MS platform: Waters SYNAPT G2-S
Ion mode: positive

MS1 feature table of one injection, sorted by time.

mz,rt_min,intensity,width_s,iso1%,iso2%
480.9474,19.32,1.5e2,27,-,-
470.7995,19.38,2.9e2,50,-,-
402.8158,19.38,2.8e2,23,-,-
387.8096,19.38,2.8e2,43,-,-
370.8395,19.44,3.6e2,33,-,-
380.8265,19.44,3.5e2,59,-,-
462.2645,19.44,2.3e2,78,-,-
424.7859,19.44,2.1e2,49,-,-
346.8494,19.44,2.0e2,56,-,-
519.7370,19.44,2.0e2,27,-,-
371.8033,19.44,1.9e2,45,-,-
364.8190,19.44,1.7e2,47,-,-
466.7524,19.44,1.6e2,24,-,-
310.8720,19.44,1.5e2,32,-,-
484.7577,19.44,1.4e2,27,-,-
450.7473,19.44,1.3e2,45,-,-
471.7828,19.44,1.3e2,28,-,-
407.8209,19.50,6.1e2,157,-,-
308.8710,19.50,5.4e2,75,-,-
311.8392,19.50,4.6e2,43,-,-
385.8058,19.50,3.8e2,47,-,-
425.7945,19.50,3.7e2,34,-,-
387.8356,19.50,3.1e2,61,-,-
355.0711,19.50,2.8e2,66,-,-
464.7769,19.50,2.7e2,33,-,-
412.7636,19.50,2.6e2,45,-,-
434.7764,19.50,2.4e2,20,-,-
427.7662,19.50,1.9e2,23,-,-
609.7497,19.50,1.9e2,26,-,-
381.8184,19.50,1.9e2,40,-,-
537.7773,19.50,1.7e2,40,-,-
305.8679,19.50,1.6e2,22,-,-
665.1762,19.50,1.4e2,25,-,-
345.8586,19.55,4.0e2,67,-,-
414.2763,19.55,3.2e2,34,-,-
397.8313,19.55,2.9e2,34,-,-
330.8513,19.55,2.7e2,19,-,-
412.7999,19.55,2.6e2,70,-,-
247.8929,19.55,2.2e2,30,-,-
370.0510,19.55,2.1e2,52,-,-
337.8655,19.55,2.1e2,48,-,-
507.7779,19.55,1.9e2,32,-,-
480.7877,19.55,1.7e2,27,-,-
430.7745,19.55,1.4e2,30,-,-
414.2677,19.63,6.4e2,167,-,-
309.8667,19.63,4.2e2,77,-,-
314.8738,19.63,4.1e2,59,-,-
308.8660,19.63,3.1e2,27,-,-
485.7981,19.63,2.6e2,30,-,-
332.8454,19.63,2.5e2,34,-,-
447.8038,19.63,2.1e2,79,-,-
333.8669,19.63,2.1e2,34,-,-
395.8213,19.63,2.0e2,45,-,-
409.7985,19.63,1.7e2,38,-,-
421.7842,19.63,1.6e2,44,-,-
445.8156,19.63,1.4e2,34,-,-
262.8622,19.69,4.7e2,78,-,-
424.7920,19.69,3.9e2,25,-,-
375.8474,19.69,3.3e2,114,-,-
464.7446,19.69,2.6e2,54,-,-
379.7894,19.69,2.5e2,39,-,-
234.8617,19.69,2.2e2,22,-,-
410.8076,19.69,1.8e2,16,-,-
435.7418,19.69,1.7e2,37,-,-
459.8027,19.69,1.7e2,87,-,-
302.8505,19.69,1.4e2,34,-,-
335.8636,19.75,7.5e2,27,-,-
407.8257,19.75,6.5e2,33,-,-
317.8573,19.75,6.0e2,22,-,-
392.8192,19.75,5.3e2,75,-,-
429.7708,19.75,2.8e2,34,-,-
370.8316,19.75,2.6e2,30,-,-
479.7497,19.75,2.2e2,26,-,-
519.7248,19.75,1.6e2,34,-,-
475.7777,19.75,1.4e2,46,-,-
367.8381,19.82,5.0e2,34,-,-
348.8878,19.82,3.4e2,56,-,-
224.9130,19.82,3.2e2,64,-,-
314.8466,19.82,3.1e2,37,-,-
377.8533,19.82,2.2e2,63,-,-
484.1113,19.82,1.9e2,48,-,-
394.7937,19.82,1.7e2,49,-,-
559.7520,19.82,1.4e2,15,-,-
437.8195,19.87,4.3e2,55,-,-
397.7956,19.87,2.9e2,208,-,-
235.8722,19.87,2.4e2,37,-,-
507.7448,19.87,2.3e2,27,-,-
281.8602,19.87,2.0e2,45,-,-
388.8458,19.87,1.8e2,22,-,-
392.8537,19.87,1.7e2,30,-,-
270.9766,19.87,1.7e2,30,-,-
524.7515,19.87,1.6e2,59,-,-
292.8530,19.87,1.5e2,37,-,-
293.8785,19.87,1.5e2,22,-,-
365.1050,19.94,7.8e2,97,-,-
385.8373,19.94,6.0e2,40,-,-
329.8415,19.94,5.5e2,26,-,-
296.9061,19.94,4.3e2,134,-,-
552.7550,19.94,3.7e2,21,-,-
242.9233,19.94,2.9e2,11,-,-
